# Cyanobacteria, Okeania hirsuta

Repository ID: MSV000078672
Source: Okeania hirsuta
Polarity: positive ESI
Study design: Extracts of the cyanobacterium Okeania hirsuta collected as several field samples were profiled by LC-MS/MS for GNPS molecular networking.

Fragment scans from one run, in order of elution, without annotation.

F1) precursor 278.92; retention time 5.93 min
145.1315 [4%]; 149.0663 [28%]; 159.1451 [3%]; 161.0854 [3%]; 177.1785 [4%]; 201.2374 [7%]; 204.1663 [12%]; 204.7872 [100%]; 209.2230 [3%]; 218.9950 [3%]; 220.9631 [3%]; 222.2112 [6%]; 223.0949 [4%]; 232.8046 [5%]; 236.0721 [4%]; 243.0167 [7%]; 250.0438 [4%]; 250.8206 [6%]; 255.3145 [3%]; 260.2105 [5%]; 261.1075 [15%]; 266.9608 [5%]

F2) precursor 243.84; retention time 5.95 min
107.9157 [15%]; 155.1553 [28%]; 159.0861 [22%]; 163.0653 [93%]; 173.0318 [26%]; 174.0301 [17%]; 178.9834 [15%]; 183.1362 [22%]; 185.0375 [30%]; 186.8216 [41%]; 199.1841 [15%]; 201.0839 [44%]; 207.0725 [20%]; 208.9633 [13%]; 213.0807 [33%]; 214.7543 [31%]; 225.1413 [65%]; 226.0388 [100%]; 227.1695 [41%]; 228.1566 [29%]; 229.2458 [17%]; 233.8397 [17%]

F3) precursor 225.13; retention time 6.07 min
95.1091 [4%]; 98.9747 [5%]; 104.9687 [7%]; 111.0253 [4%]; 123.0818 [10%]; 139.0435 [5%]; 147.1235 [9%]; 151.1005 [7%]; 154.9592 [4%]; 163.1055 [10%]; 164.9778 [20%]; 167.0563 [26%]; 168.9966 [8%]; 175.1895 [9%]; 179.0839 [18%]; 182.9877 [12%]; 188.9955 [16%]; 197.0193 [24%]; 201.0082 [12%]; 207.0186 [100%]; 211.2652 [5%]; 214.7514 [5%]

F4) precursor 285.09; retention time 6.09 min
160.8226 [19%]; 186.9753 [19%]; 196.9924 [12%]; 203.1318 [21%]; 214.1914 [11%]; 217.1400 [25%]; 219.2320 [9%]; 222.9445 [49%]; 225.2803 [11%]; 228.7755 [9%]; 241.0694 [11%]; 243.1528 [15%]; 249.1061 [10%]; 253.0835 [11%]; 256.2569 [9%]; 256.8621 [12%]; 260.3100 [11%]; 267.2962 [100%]; 268.2983 [15%]; 270.3395 [18%]; 271.0135 [14%]; 278.7019 [14%]

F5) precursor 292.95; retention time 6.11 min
107.0686 [10%]; 146.9353 [7%]; 158.9975 [10%]; 189.0846 [11%]; 192.7952 [20%]; 206.8448 [9%]; 216.7914 [9%]; 219.2104 [8%]; 220.0204 [13%]; 233.1609 [15%]; 235.2488 [28%]; 247.2739 [25%]; 249.0583 [25%]; 251.0625 [10%]; 252.1309 [10%]; 261.0432 [10%]; 264.1217 [22%]; 264.9659 [8%]; 274.0891 [9%]; 275.1160 [100%]; 277.1293 [7%]; 286.9027 [10%]

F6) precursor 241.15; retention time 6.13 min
80.9848 [19%]; 109.1154 [15%]; 123.1663 [7%]; 124.8442 [23%]; 135.1109 [13%]; 138.9214 [29%]; 159.9453 [7%]; 163.1955 [30%]; 171.1363 [15%]; 171.7941 [12%]; 177.0755 [8%]; 180.8820 [24%]; 185.1305 [18%]; 188.7869 [8%]; 191.0125 [7%]; 195.0827 [35%]; 199.0634 [15%]; 204.9738 [41%]; 207.0593 [23%]; 209.1577 [15%]; 213.2080 [15%]; 223.1652 [100%]

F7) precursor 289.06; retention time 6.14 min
95.0260 [6%]; 107.0968 [5%]; 121.0808 [4%]; 133.0043 [4%]; 137.0705 [4%]; 159.0541 [6%]; 161.1880 [4%]; 163.1526 [10%]; 175.0300 [8%]; 177.1297 [5%]; 187.1763 [8%]; 201.2227 [9%]; 205.2439 [11%]; 217.2379 [15%]; 220.9568 [12%]; 231.2102 [4%]; 242.8330 [18%]; 245.1847 [4%]; 259.2827 [4%]; 260.8420 [5%]; 265.7896 [4%]; 271.2178 [100%]

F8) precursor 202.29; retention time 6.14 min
118.8749 [9%]; 122.1604 [5%]; 124.9787 [8%]; 127.9520 [5%]; 130.0722 [8%]; 145.9519 [15%]; 152.0359 [9%]; 156.9171 [10%]; 157.9469 [20%]; 158.9016 [70%]; 159.8233 [18%]; 160.8519 [16%]; 175.9976 [10%]; 178.1342 [28%]; 178.9417 [45%]; 182.1124 [20%]; 184.0017 [100%]; 185.0598 [27%]; 188.0370 [5%]; 190.1994 [5%]; 195.0381 [7%]; 196.0921 [8%]

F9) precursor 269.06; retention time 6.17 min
94.8772 [4%]; 105.0522 [4%]; 108.9300 [4%]; 147.1334 [7%]; 149.1791 [6%]; 152.9093 [5%]; 163.1716 [5%]; 173.1600 [4%]; 198.9803 [6%]; 201.1988 [17%]; 203.0998 [12%]; 205.1993 [11%]; 209.0516 [5%]; 213.1840 [4%]; 217.1814 [11%]; 219.2585 [11%]; 223.0520 [8%]; 227.0922 [5%]; 232.9537 [20%]; 245.1747 [4%]; 245.9506 [4%]; 251.0533 [100%]

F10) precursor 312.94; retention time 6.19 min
91.0765 [12%]; 114.9759 [4%]; 149.0175 [71%]; 174.9867 [6%]; 176.9843 [5%]; 183.1334 [6%]; 194.1033 [6%]; 204.2261 [22%]; 204.8756 [100%]; 218.9537 [5%]; 225.9641 [5%]; 236.7406 [6%]; 238.2127 [27%]; 243.1027 [4%]; 262.3238 [5%]; 266.9963 [34%]; 270.9102 [6%]; 283.9990 [6%]; 295.0975 [16%]; 303.9995 [6%]; 307.0271 [4%]; 307.7927 [8%]

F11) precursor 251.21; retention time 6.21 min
116.9856 [14%]; 123.0224 [7%]; 123.9855 [5%]; 153.0557 [7%]; 157.0946 [5%]; 158.9625 [6%]; 162.9578 [5%]; 172.9941 [7%]; 176.8113 [24%]; 191.0091 [9%]; 193.0847 [6%]; 195.0000 [10%]; 201.1126 [100%]; 205.1734 [12%]; 207.9039 [6%]; 215.1076 [7%]; 221.1733 [5%]; 223.0732 [15%]; 227.1439 [13%]; 227.8025 [62%]; 233.1853 [68%]; 245.9339 [13%]

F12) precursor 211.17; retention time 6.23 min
81.0868 [6%]; 95.0331 [18%]; 97.1226 [5%]; 109.0729 [15%]; 113.0065 [10%]; 126.8945 [6%]; 133.0601 [5%]; 136.8715 [4%]; 140.9607 [8%]; 142.0287 [100%]; 146.8866 [7%]; 149.1921 [28%]; 150.9267 [9%]; 153.1072 [7%]; 154.8821 [10%]; 159.1647 [38%]; 165.0086 [42%]; 175.0260 [8%]; 177.0935 [27%]; 183.1742 [43%]; 187.8899 [5%]; 193.0511 [93%]

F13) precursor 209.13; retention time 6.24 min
93.0275 [6%]; 95.0725 [10%]; 102.9839 [11%]; 109.1229 [8%]; 133.0259 [11%]; 134.9689 [18%]; 139.0977 [53%]; 147.0256 [14%]; 149.0730 [13%]; 151.1171 [25%]; 152.1631 [5%]; 153.1234 [24%]; 162.9485 [16%]; 165.0777 [11%]; 167.1647 [58%]; 173.1575 [20%]; 176.9983 [6%]; 178.9298 [9%]; 181.0278 [22%]; 191.0911 [100%]; 195.1787 [9%]; 196.8689 [7%]

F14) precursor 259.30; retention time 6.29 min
132.9142 [8%]; 134.8531 [6%]; 146.9715 [7%]; 165.0587 [12%]; 173.0738 [6%]; 175.0932 [100%]; 176.9767 [6%]; 180.1119 [7%]; 182.9899 [12%]; 184.9565 [6%]; 189.0170 [12%]; 199.0864 [13%]; 203.1421 [11%]; 213.0886 [29%]; 217.2020 [12%]; 222.9418 [21%]; 230.1996 [9%]; 231.1806 [12%]; 234.9051 [14%]; 235.7958 [54%]; 241.0940 [58%]; 243.8685 [8%]

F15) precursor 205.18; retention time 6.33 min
90.9279 [10%]; 95.1115 [18%]; 96.0813 [9%]; 104.9147 [8%]; 109.0837 [31%]; 118.9076 [17%]; 121.0591 [53%]; 123.0477 [32%]; 133.1372 [10%]; 135.0560 [58%]; 144.9250 [9%]; 148.9691 [89%]; 159.0384 [50%]; 161.1779 [53%]; 163.1581 [46%]; 164.1000 [16%]; 168.9799 [9%]; 177.0961 [64%]; 180.8801 [8%]; 181.8794 [14%]; 186.9075 [100%]; 189.9966 [10%]

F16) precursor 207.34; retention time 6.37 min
89.0532 [12%]; 98.9286 [4%]; 105.1289 [12%]; 107.0274 [3%]; 131.0411 [5%]; 133.1293 [45%]; 137.1004 [11%]; 144.9185 [32%]; 147.1546 [20%]; 148.9441 [15%]; 151.0317 [67%]; 160.9020 [17%]; 163.0678 [10%]; 164.8874 [17%]; 168.8361 [3%]; 174.9263 [4%]; 177.0873 [6%]; 178.8750 [42%]; 179.9457 [5%]; 183.8493 [5%]; 188.9616 [100%]; 189.8445 [8%]

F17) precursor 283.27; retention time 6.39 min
109.0265 [7%]; 137.0466 [8%]; 163.1205 [10%]; 191.1029 [14%]; 192.9404 [8%]; 208.2254 [13%]; 213.2359 [7%]; 214.9902 [6%]; 218.9961 [7%]; 225.1655 [16%]; 227.1656 [8%]; 233.1693 [6%]; 237.0136 [6%]; 239.0928 [20%]; 241.1247 [6%]; 245.1694 [7%]; 247.1845 [27%]; 251.1394 [33%]; 260.0414 [11%]; 265.1246 [100%]; 268.9439 [6%]; 272.7106 [8%]

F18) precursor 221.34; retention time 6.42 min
90.8878 [24%]; 94.9939 [8%]; 119.1424 [9%]; 121.0328 [6%]; 123.0504 [5%]; 133.1571 [11%]; 145.0263 [8%]; 149.0310 [7%]; 151.1986 [10%]; 152.8535 [5%]; 161.1101 [24%]; 163.1399 [12%]; 177.0688 [12%]; 178.0180 [12%]; 179.1649 [30%]; 185.1285 [22%]; 190.8629 [12%]; 193.1648 [10%]; 203.0382 [100%]; 204.1410 [7%]; 206.1637 [5%]; 209.1035 [6%]

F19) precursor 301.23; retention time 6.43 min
139.0679 [9%]; 165.0169 [17%]; 175.0407 [19%]; 189.0490 [11%]; 199.1319 [7%]; 200.9627 [8%]; 207.1353 [10%]; 213.0562 [10%]; 216.7922 [8%]; 225.1231 [12%]; 233.1674 [17%]; 233.9691 [11%]; 241.0267 [14%]; 255.3073 [46%]; 258.9736 [8%]; 265.2294 [21%]; 269.0831 [23%]; 272.2352 [11%]; 273.1451 [19%]; 283.1746 [100%]; 284.1578 [25%]; 294.9958 [7%]

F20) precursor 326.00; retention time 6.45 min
147.0883 [63%]; 153.0633 [15%]; 165.0768 [21%]; 189.0119 [100%]; 211.8264 [47%]; 220.9092 [18%]; 230.1950 [98%]; 233.0023 [45%]; 248.2887 [24%]; 253.0876 [90%]; 254.1009 [17%]; 262.9673 [25%]; 265.9904 [39%]; 280.1946 [21%]; 284.2673 [16%]; 289.1238 [17%]; 289.7730 [35%]; 294.0985 [15%]; 295.9847 [30%]; 297.2007 [47%]; 306.9717 [90%]; 307.9482 [86%]

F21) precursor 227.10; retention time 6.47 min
90.9461 [8%]; 95.0410 [11%]; 120.8487 [7%]; 128.9551 [6%]; 133.1634 [6%]; 135.0795 [10%]; 147.1721 [13%]; 148.9771 [8%]; 153.0435 [5%]; 157.0785 [15%]; 158.9142 [28%]; 163.0083 [6%]; 165.0723 [13%]; 167.0300 [13%]; 175.1756 [15%]; 177.0377 [8%]; 181.1220 [43%]; 182.9272 [5%]; 191.0864 [32%]; 193.0410 [6%]; 199.1064 [11%]; 209.0927 [100%]

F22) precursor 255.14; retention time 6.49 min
95.0126 [11%]; 121.1345 [5%]; 130.1416 [12%]; 135.0635 [5%]; 147.0680 [17%]; 149.0585 [29%]; 159.2015 [5%]; 161.1265 [5%]; 163.0798 [5%]; 170.9618 [5%]; 179.2164 [5%]; 180.8767 [5%]; 198.7829 [10%]; 203.2239 [100%]; 205.1449 [66%]; 209.1105 [4%]; 219.1617 [18%]; 231.7535 [5%]; 235.2169 [4%]; 237.1867 [41%]; 238.1156 [5%]; 249.9251 [4%]

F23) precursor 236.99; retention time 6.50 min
91.0638 [10%]; 147.0725 [14%]; 149.1898 [10%]; 155.0542 [35%]; 159.0613 [11%]; 163.1615 [16%]; 176.9849 [28%]; 178.9248 [20%]; 180.1178 [15%]; 181.0495 [15%]; 191.1739 [32%]; 192.1072 [8%]; 193.0842 [11%]; 201.1071 [13%]; 203.1844 [47%]; 209.0089 [16%]; 213.0677 [9%]; 213.7844 [100%]; 218.2014 [13%]; 219.1528 [62%]; 231.7718 [14%]; 234.9847 [8%]

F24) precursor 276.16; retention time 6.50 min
81.0519 [11%]; 154.9554 [11%]; 161.2065 [12%]; 187.2349 [14%]; 191.1664 [24%]; 197.0739 [15%]; 203.8560 [11%]; 205.9462 [13%]; 215.9318 [13%]; 217.0289 [43%]; 219.8049 [55%]; 230.1759 [30%]; 231.9246 [16%]; 234.2984 [27%]; 237.7304 [25%]; 239.2089 [17%]; 247.0637 [19%]; 248.0218 [45%]; 252.8608 [38%]; 258.2344 [100%]; 270.0157 [15%]; 271.8705 [22%]

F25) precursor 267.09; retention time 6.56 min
137.1728 [12%]; 147.1756 [14%]; 149.1226 [14%]; 159.1207 [9%]; 161.1162 [18%]; 169.0592 [13%]; 173.1407 [18%]; 175.0571 [11%]; 179.1504 [14%]; 187.0037 [16%]; 189.0747 [40%]; 193.1107 [11%]; 197.1749 [12%]; 203.0659 [15%]; 204.8918 [9%]; 207.1615 [17%]; 208.8461 [25%]; 211.1266 [43%]; 217.0464 [70%]; 221.2248 [41%]; 231.2208 [14%]; 249.2410 [100%]

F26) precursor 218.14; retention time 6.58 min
84.0783 [17%]; 113.9868 [41%]; 118.0578 [11%]; 130.0620 [17%]; 136.0165 [45%]; 136.8301 [23%]; 155.8908 [40%]; 158.0768 [14%]; 159.9979 [23%]; 161.1386 [13%]; 163.9809 [20%]; 164.9135 [16%]; 171.1686 [9%]; 172.1546 [18%]; 173.0650 [17%]; 174.1351 [35%]; 179.9687 [19%]; 182.1510 [30%]; 183.0401 [51%]; 190.0318 [56%]; 200.0083 [100%]; 203.2040 [29%]

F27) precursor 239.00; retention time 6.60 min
88.9746 [9%]; 108.8889 [11%]; 110.9989 [8%]; 127.0365 [8%]; 133.0801 [15%]; 137.0473 [12%]; 141.0751 [17%]; 149.1286 [8%]; 150.0036 [8%]; 151.1393 [8%]; 161.0836 [8%]; 163.0210 [45%]; 165.0586 [7%]; 181.1139 [12%]; 182.9150 [14%]; 193.0647 [24%]; 200.8277 [7%]; 203.1007 [25%]; 204.2224 [13%]; 207.0501 [14%]; 209.0286 [7%]; 220.9717 [100%]

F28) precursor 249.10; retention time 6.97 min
119.0923 [10%]; 126.8791 [9%]; 135.0995 [14%]; 137.0001 [14%]; 146.8157 [14%]; 149.0015 [23%]; 153.0490 [18%]; 157.1687 [11%]; 158.9694 [16%]; 160.8848 [22%]; 170.9771 [9%]; 176.0213 [9%]; 177.0729 [9%]; 189.1054 [43%]; 191.1322 [12%]; 192.8403 [40%]; 203.1641 [55%]; 205.1865 [24%]; 207.0085 [15%]; 220.8057 [33%]; 225.7859 [18%]; 231.2655 [100%]

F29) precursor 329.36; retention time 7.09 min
176.8265 [7%]; 208.9443 [4%]; 217.2329 [5%]; 222.9312 [5%]; 229.0230 [7%]; 241.8522 [10%]; 250.9739 [47%]; 252.7668 [100%]; 257.1427 [6%]; 260.8002 [4%]; 268.9642 [7%]; 272.2205 [9%]; 283.0536 [16%]; 284.8258 [9%]; 293.3041 [10%]; 300.1729 [11%]; 300.8330 [12%]; 304.9698 [16%]; 305.7784 [8%]; 311.0536 [15%]; 315.9490 [6%]; 317.8995 [5%]

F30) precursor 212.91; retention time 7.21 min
94.9987 [19%]; 121.1107 [14%]; 125.1336 [23%]; 134.0763 [16%]; 135.0504 [19%]; 139.0379 [15%]; 143.1249 [25%]; 153.0576 [15%]; 154.9914 [15%]; 155.9453 [17%]; 157.0615 [20%]; 158.8520 [26%]; 166.0701 [17%]; 167.1088 [52%]; 168.0791 [16%]; 168.9462 [27%]; 177.1825 [56%]; 177.8811 [21%]; 184.0088 [29%]; 185.1678 [79%]; 194.2025 [70%]; 195.1977 [100%]

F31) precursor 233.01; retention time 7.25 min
97.8955 [36%]; 105.0554 [8%]; 133.0750 [7%]; 142.0770 [9%]; 145.0117 [9%]; 147.1242 [12%]; 150.9892 [7%]; 159.0385 [10%]; 161.0530 [16%]; 163.1951 [11%]; 165.1610 [7%]; 173.1342 [29%]; 175.1474 [13%]; 187.1169 [18%]; 191.0688 [35%]; 191.9512 [7%]; 197.1831 [9%]; 205.2502 [8%]; 209.9867 [29%]; 214.1663 [19%]; 215.1936 [100%]; 217.1422 [60%]

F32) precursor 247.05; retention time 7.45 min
108.9510 [13%]; 135.0310 [25%]; 148.9181 [34%]; 151.1413 [7%]; 154.9460 [17%]; 159.1971 [15%]; 160.9988 [21%]; 164.8862 [9%]; 170.9561 [12%]; 172.9915 [100%]; 175.0998 [15%]; 176.9863 [37%]; 186.9531 [27%]; 189.1921 [28%]; 201.0675 [10%]; 203.2110 [26%]; 205.1749 [12%]; 211.1536 [18%]; 218.8676 [78%]; 228.2442 [19%]; 229.1627 [93%]; 236.2354 [27%]

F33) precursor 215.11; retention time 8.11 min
118.9070 [5%]; 130.0854 [5%]; 132.8815 [5%]; 141.0038 [8%]; 141.9953 [7%]; 143.0771 [13%]; 145.1060 [16%]; 146.9790 [7%]; 155.0811 [7%]; 157.8472 [46%]; 158.9713 [100%]; 169.1144 [10%]; 171.0409 [6%]; 173.1610 [14%]; 187.0568 [22%]; 191.1374 [4%]; 191.8217 [36%]; 197.0912 [42%]; 198.1944 [4%]; 203.1598 [12%]; 205.8584 [4%]; 208.7770 [7%]

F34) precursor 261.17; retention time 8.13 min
135.0460 [19%]; 139.0415 [7%]; 148.0244 [8%]; 148.8949 [9%]; 160.9056 [11%]; 164.8538 [9%]; 167.0838 [10%]; 175.0520 [8%]; 198.8192 [13%]; 200.9891 [8%]; 204.1047 [7%]; 204.8843 [9%]; 205.9825 [6%]; 214.9748 [12%]; 220.9286 [10%]; 223.1283 [7%]; 225.0921 [5%]; 232.9168 [31%]; 237.2234 [20%]; 237.8517 [24%]; 243.0761 [100%]; 252.8675 [7%]

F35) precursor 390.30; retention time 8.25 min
150.0201 [6%]; 168.1112 [6%]; 176.9341 [8%]; 194.2009 [11%]; 256.0887 [6%]; 276.3303 [15%]; 294.6881 [7%]; 298.9863 [5%]; 304.9740 [47%]; 313.2020 [8%]; 327.0902 [8%]; 331.9399 [5%]; 332.9277 [9%]; 333.8694 [13%]; 360.1201 [8%]; 361.2659 [6%]; 361.9048 [21%]; 362.7124 [22%]; 363.4091 [100%]; 364.2387 [7%]; 371.8890 [27%]; 374.4507 [7%]

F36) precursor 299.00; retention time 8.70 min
137.0677 [12%]; 162.9945 [49%]; 164.1284 [11%]; 179.2049 [14%]; 185.1958 [13%]; 186.9274 [17%]; 197.0630 [71%]; 198.8629 [17%]; 205.0953 [17%]; 211.1268 [25%]; 232.9290 [22%]; 235.2507 [14%]; 245.0959 [19%]; 252.9675 [63%]; 255.1040 [22%]; 262.9803 [25%]; 266.2210 [37%]; 267.1853 [33%]; 274.8911 [28%]; 276.0188 [21%]; 281.1544 [100%]; 290.8219 [24%]

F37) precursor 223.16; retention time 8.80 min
95.0632 [4%]; 107.0509 [5%]; 111.1529 [8%]; 117.0839 [8%]; 121.0886 [4%]; 125.1132 [11%]; 132.9475 [8%]; 139.0240 [11%]; 145.1494 [7%]; 146.9302 [6%]; 148.9675 [17%]; 153.1275 [10%]; 162.9282 [23%]; 165.1411 [7%]; 166.9069 [9%]; 177.0426 [62%]; 179.0305 [8%]; 181.0831 [7%]; 187.1296 [6%]; 195.1350 [23%]; 204.9569 [100%]; 220.7649 [7%]

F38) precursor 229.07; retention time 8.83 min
87.9526 [10%]; 104.9810 [25%]; 107.9129 [48%]; 116.0162 [13%]; 130.0916 [16%]; 134.8917 [13%]; 137.0445 [13%]; 147.1248 [8%]; 150.9370 [100%]; 154.8160 [15%]; 159.0344 [17%]; 159.8416 [17%]; 160.8591 [22%]; 169.0733 [14%]; 171.9857 [13%]; 183.0650 [48%]; 186.9812 [8%]; 193.1130 [35%]; 200.9323 [54%]; 205.8936 [59%]; 211.2667 [90%]; 222.9128 [9%]

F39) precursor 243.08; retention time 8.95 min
133.1307 [27%]; 159.1691 [49%]; 160.1322 [29%]; 169.0508 [14%]; 171.0625 [9%]; 172.8384 [37%]; 174.0209 [18%]; 183.9498 [9%]; 184.8551 [19%]; 197.0330 [50%]; 201.2271 [17%]; 201.8423 [14%]; 205.9396 [11%]; 215.1194 [21%]; 216.2161 [23%]; 217.0453 [10%]; 219.8029 [20%]; 225.1342 [100%]; 226.0290 [24%]; 229.1583 [32%]; 231.2390 [17%]; 232.2150 [26%]

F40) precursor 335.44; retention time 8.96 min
148.9896 [54%]; 170.1208 [22%]; 220.7879 [19%]; 223.0702 [31%]; 237.1790 [46%]; 252.2577 [22%]; 259.2337 [23%]; 275.9621 [31%]; 277.8322 [19%]; 279.1553 [70%]; 279.9076 [22%]; 291.3276 [48%]; 292.1700 [35%]; 299.1655 [52%]; 302.3569 [18%]; 307.2195 [30%]; 308.0641 [77%]; 317.0835 [100%]; 317.7990 [34%]; 323.2588 [40%]; 324.3365 [24%]; 333.0110 [32%]

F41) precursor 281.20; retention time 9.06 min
149.0865 [7%]; 163.1879 [7%]; 167.1111 [9%]; 193.8227 [7%]; 205.0099 [8%]; 206.8025 [32%]; 209.1780 [11%]; 211.2321 [7%]; 213.0329 [7%]; 217.0267 [9%]; 221.1717 [21%]; 222.0519 [6%]; 223.2138 [10%]; 235.2333 [31%]; 236.2893 [11%]; 238.2505 [9%]; 243.8323 [9%]; 245.2569 [10%]; 249.2844 [8%]; 259.2364 [9%]; 261.2138 [13%]; 263.2127 [100%]

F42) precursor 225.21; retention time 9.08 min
109.0732 [18%]; 123.0707 [7%]; 132.9510 [5%]; 137.0135 [12%]; 147.0172 [8%]; 148.9301 [5%]; 153.1215 [6%]; 163.0655 [6%]; 163.9404 [9%]; 165.1213 [14%]; 167.0488 [25%]; 168.9377 [6%]; 178.9297 [19%]; 181.0866 [11%]; 183.0870 [12%]; 189.1328 [20%]; 192.9729 [6%]; 196.9950 [26%]; 201.0703 [10%]; 201.8622 [29%]; 206.9775 [100%]; 213.0904 [5%]

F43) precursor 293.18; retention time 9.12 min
179.0750 [8%]; 190.1482 [11%]; 190.9504 [9%]; 192.1444 [12%]; 195.0060 [8%]; 219.0363 [7%]; 223.1991 [7%]; 237.0877 [12%]; 242.8355 [7%]; 247.0501 [25%]; 249.2581 [18%]; 255.1016 [5%]; 257.0273 [26%]; 264.7179 [11%]; 268.7826 [10%]; 269.8753 [8%]; 273.0451 [9%]; 275.2407 [100%]; 281.0134 [20%]; 284.0591 [9%]; 284.8005 [14%]; 288.0428 [13%]

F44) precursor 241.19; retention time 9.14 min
71.0173 [5%]; 83.0123 [4%]; 110.8978 [10%]; 124.8478 [4%]; 127.0399 [33%]; 135.0566 [31%]; 143.0615 [5%]; 162.8755 [5%]; 171.1559 [4%]; 179.9037 [10%]; 186.8479 [10%]; 195.0721 [25%]; 196.8146 [12%]; 205.1316 [16%]; 213.1228 [9%]; 217.7864 [18%]; 222.9502 [100%]; 223.9362 [13%]; 226.1564 [8%]; 229.0386 [5%]; 231.0393 [9%]; 235.7407 [9%]

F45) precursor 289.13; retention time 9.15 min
93.0726 [4%]; 109.0642 [6%]; 121.0427 [4%]; 135.0903 [6%]; 158.9479 [15%]; 163.1865 [6%]; 175.0087 [13%]; 176.9868 [15%]; 187.0944 [4%]; 191.2197 [10%]; 201.1047 [9%]; 205.1873 [28%]; 206.9707 [7%]; 215.2252 [13%]; 217.1798 [12%]; 220.9360 [21%]; 224.9519 [8%]; 243.0311 [20%]; 251.3009 [4%]; 252.9659 [8%]; 258.9086 [4%]; 271.2433 [100%]

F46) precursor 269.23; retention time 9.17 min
145.1621 [5%]; 147.0929 [8%]; 153.1094 [5%]; 155.0538 [4%]; 159.0697 [4%]; 176.9017 [6%]; 179.2274 [5%]; 189.1911 [6%]; 193.1392 [3%]; 201.0692 [19%]; 203.2293 [8%]; 205.1263 [7%]; 207.2474 [3%]; 210.8764 [4%]; 215.1850 [4%]; 216.8921 [6%]; 219.0666 [18%]; 223.1166 [11%]; 235.1090 [5%]; 239.0323 [3%]; 240.8967 [3%]; 251.1148 [100%]

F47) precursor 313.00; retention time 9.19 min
90.9525 [11%]; 114.9738 [3%]; 148.9686 [55%]; 177.1902 [7%]; 204.1906 [14%]; 204.8396 [100%]; 226.2821 [5%]; 237.8614 [9%]; 255.9273 [3%]; 262.1745 [3%]; 267.2434 [12%]; 270.3203 [4%]; 274.9375 [4%]; 277.2120 [2%]; 283.3487 [3%]; 284.1641 [3%]; 284.9332 [3%]; 294.2446 [5%]; 295.1326 [16%]; 304.3367 [2%]; 307.1068 [2%]; 311.1863 [2%]

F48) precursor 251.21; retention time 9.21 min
116.8979 [13%]; 145.0256 [7%]; 159.1873 [7%]; 161.0284 [9%]; 163.0323 [6%]; 169.0844 [6%]; 173.1723 [8%]; 174.9331 [14%]; 176.8879 [19%]; 181.1040 [8%]; 191.0063 [22%]; 193.0190 [11%]; 195.1139 [12%]; 201.0506 [100%]; 205.0412 [21%]; 209.1041 [8%]; 214.9526 [14%]; 217.1751 [16%]; 223.0547 [13%]; 227.7620 [36%]; 233.1194 [95%]; 244.9625 [14%]

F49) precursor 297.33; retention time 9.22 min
124.9949 [3%]; 158.8648 [3%]; 161.0352 [12%]; 167.1029 [4%]; 185.2266 [3%]; 195.0818 [4%]; 209.2278 [3%]; 233.1865 [3%]; 235.0896 [4%]; 239.1539 [5%]; 241.0434 [5%]; 247.7813 [4%]; 251.0552 [12%]; 253.1105 [3%]; 261.2863 [7%]; 264.9476 [100%]; 267.2010 [7%]; 272.7054 [7%]; 273.8190 [11%]; 279.0413 [66%]; 279.9500 [4%]; 287.8180 [3%]

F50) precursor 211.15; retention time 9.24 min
81.0157 [6%]; 95.1212 [14%]; 109.0699 [18%]; 111.0503 [6%]; 113.0897 [13%]; 122.9885 [10%]; 127.0940 [5%]; 136.9947 [10%]; 138.9432 [7%]; 142.1444 [100%]; 148.9514 [26%]; 151.0223 [7%]; 153.0019 [5%]; 155.0486 [8%]; 159.0649 [39%]; 165.1143 [31%]; 169.1653 [7%]; 175.1647 [13%]; 177.0414 [41%]; 182.8791 [45%]; 193.0000 [96%]; 205.8346 [6%]

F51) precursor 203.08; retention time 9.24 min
80.9283 [6%]; 94.9253 [19%]; 105.0286 [30%]; 106.9853 [10%]; 108.9844 [15%]; 119.0467 [25%]; 121.1243 [8%]; 122.9507 [4%]; 133.0583 [35%]; 135.0412 [6%]; 143.0125 [3%]; 146.9956 [100%]; 157.1329 [11%]; 159.1091 [2%]; 161.1741 [50%]; 172.2099 [5%]; 172.8189 [16%]; 175.2106 [28%]; 179.8031 [15%]; 185.1436 [14%]; 186.1935 [3%]; 190.0881 [4%]

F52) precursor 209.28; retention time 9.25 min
103.1025 [9%]; 108.9706 [5%]; 111.0702 [6%]; 121.0124 [5%]; 127.1629 [6%]; 133.0716 [11%]; 135.0527 [10%]; 138.8936 [26%]; 147.0288 [14%]; 149.1149 [16%]; 151.0460 [19%]; 152.8253 [20%]; 163.0005 [19%]; 166.1858 [5%]; 167.1253 [32%]; 172.9241 [11%]; 177.0708 [9%]; 180.9999 [24%]; 187.0309 [8%]; 191.1167 [100%]; 203.8228 [5%]; 206.7571 [5%]

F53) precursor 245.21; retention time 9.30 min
122.8509 [10%]; 129.0271 [8%]; 132.9542 [11%]; 148.8968 [14%]; 150.9694 [60%]; 158.9876 [7%]; 164.9156 [6%]; 168.0435 [14%]; 171.1291 [8%]; 175.0707 [26%]; 177.0683 [19%]; 184.8412 [13%]; 186.0144 [19%]; 187.2092 [8%]; 188.7730 [60%]; 198.9493 [100%]; 201.1525 [17%]; 209.2325 [7%]; 213.0716 [15%]; 217.0012 [28%]; 227.1777 [95%]; 229.2339 [16%]

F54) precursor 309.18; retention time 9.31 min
135.0528 [3%]; 154.8536 [6%]; 172.8842 [12%]; 192.8403 [11%]; 207.2229 [3%]; 220.8272 [7%]; 230.1427 [4%]; 231.0349 [7%]; 249.3051 [9%]; 251.0742 [5%]; 252.1982 [4%]; 262.8063 [11%]; 267.1152 [4%]; 273.1076 [10%]; 279.0493 [7%]; 285.1647 [17%]; 285.8956 [23%]; 289.1542 [7%]; 291.1394 [100%]; 292.0674 [8%]; 300.6758 [7%]; 307.0176 [5%]

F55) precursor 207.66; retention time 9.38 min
89.0018 [23%]; 105.0740 [9%]; 107.0269 [7%]; 122.9854 [19%]; 133.0728 [31%]; 137.0032 [28%]; 145.0694 [41%]; 146.9868 [29%]; 148.1396 [7%]; 149.0995 [21%]; 150.9670 [95%]; 160.8997 [18%]; 162.0872 [8%]; 163.1430 [10%]; 164.8400 [20%]; 171.1275 [14%]; 178.9114 [34%]; 185.0090 [16%]; 188.9933 [100%]; 190.0863 [15%]; 192.1772 [6%]; 203.2285 [9%]

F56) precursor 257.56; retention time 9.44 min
139.1266 [13%]; 149.0483 [11%]; 172.8338 [24%]; 189.1318 [26%]; 195.0540 [12%]; 196.9924 [21%]; 199.0389 [12%]; 201.1520 [17%]; 205.2072 [9%]; 207.0198 [10%]; 210.9579 [37%]; 214.8279 [16%]; 221.0112 [10%]; 224.7380 [18%]; 228.8368 [95%]; 231.0614 [12%]; 233.7767 [20%]; 239.1245 [100%]; 241.8246 [10%]; 246.8462 [17%]; 248.1257 [11%]; 250.8032 [12%]

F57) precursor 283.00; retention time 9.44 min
108.9577 [5%]; 123.1438 [6%]; 149.0702 [7%]; 171.1507 [6%]; 177.0316 [6%]; 187.0811 [8%]; 188.8638 [6%]; 211.1332 [12%]; 223.1114 [14%]; 225.1625 [13%]; 233.1884 [11%]; 236.2347 [8%]; 237.1011 [16%]; 239.2249 [50%]; 241.1836 [7%]; 251.0651 [21%]; 254.0676 [11%]; 254.7931 [11%]; 258.8282 [21%]; 265.1535 [100%]; 266.2293 [6%]; 279.1719 [7%]

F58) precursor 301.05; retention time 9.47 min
164.9959 [8%]; 170.9099 [6%]; 175.1168 [10%]; 188.8126 [17%]; 221.1454 [6%]; 225.1620 [13%]; 227.0190 [14%]; 244.8846 [46%]; 254.2468 [17%]; 255.2508 [34%]; 257.2286 [12%]; 259.2491 [16%]; 265.2420 [30%]; 271.0698 [8%]; 271.7040 [6%]; 272.3139 [20%]; 273.0072 [22%]; 276.8592 [9%]; 283.1887 [100%]; 284.3138 [15%]; 292.1984 [13%]; 294.7351 [6%]

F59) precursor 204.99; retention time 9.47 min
95.1078 [27%]; 104.9239 [22%]; 109.0665 [28%]; 120.9109 [28%]; 130.9569 [18%]; 134.9621 [35%]; 146.9171 [25%]; 148.1623 [67%]; 149.1608 [100%]; 159.0420 [83%]; 160.8845 [13%]; 162.1047 [57%]; 163.1856 [61%]; 167.0713 [12%]; 175.9368 [16%]; 176.9932 [85%]; 177.8240 [15%]; 187.2285 [80%]; 189.2141 [91%]; 192.9942 [47%]; 195.1931 [27%]; 199.2536 [12%]

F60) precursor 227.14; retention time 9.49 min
90.9584 [14%]; 95.0107 [4%]; 109.0714 [5%]; 135.0603 [7%]; 147.1953 [7%]; 149.1323 [7%]; 150.9641 [4%]; 154.9774 [5%]; 158.8894 [62%]; 163.1070 [7%]; 164.9750 [15%]; 166.9793 [5%]; 169.0522 [4%]; 175.0002 [12%]; 177.1276 [7%]; 181.0799 [44%]; 185.1372 [4%]; 191.1071 [21%]; 192.9714 [4%]; 195.1146 [7%]; 199.1963 [4%]; 208.9912 [100%]

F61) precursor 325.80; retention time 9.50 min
146.1190 [28%]; 147.0192 [76%]; 164.9031 [20%]; 189.0933 [91%]; 230.2015 [100%]; 238.0479 [17%]; 247.8790 [33%]; 265.1017 [17%]; 266.1025 [29%]; 267.2525 [19%]; 279.0054 [10%]; 280.1103 [18%]; 280.9857 [20%]; 284.0663 [21%]; 287.0799 [15%]; 289.3058 [13%]; 290.2693 [29%]; 296.2773 [16%]; 297.2596 [10%]; 301.2240 [14%]; 307.2370 [55%]; 308.1559 [39%]

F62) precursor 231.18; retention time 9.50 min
98.0339 [100%]; 98.9285 [31%]; 113.0499 [7%]; 126.1551 [8%]; 129.9720 [15%]; 130.9660 [6%]; 137.1808 [7%]; 141.0572 [31%]; 157.0372 [14%]; 161.0768 [10%]; 162.9638 [7%]; 172.0225 [25%]; 173.1147 [14%]; 174.9054 [23%]; 185.0344 [7%]; 187.0409 [14%]; 189.2169 [30%]; 194.9905 [12%]; 199.1746 [11%]; 213.0899 [53%]; 214.1330 [9%]; 215.0085 [8%]

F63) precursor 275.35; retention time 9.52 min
106.9617 [15%]; 121.1368 [5%]; 150.8447 [6%]; 175.0837 [5%]; 180.8179 [15%]; 189.9028 [5%]; 191.0815 [15%]; 206.9611 [7%]; 214.9247 [6%]; 217.1783 [29%]; 218.0751 [22%]; 218.8470 [10%]; 219.9283 [6%]; 229.0555 [15%]; 232.1107 [9%]; 233.1574 [5%]; 239.0629 [10%]; 245.0970 [8%]; 246.9406 [20%]; 251.9673 [19%]; 257.0413 [100%]; 258.0598 [20%]
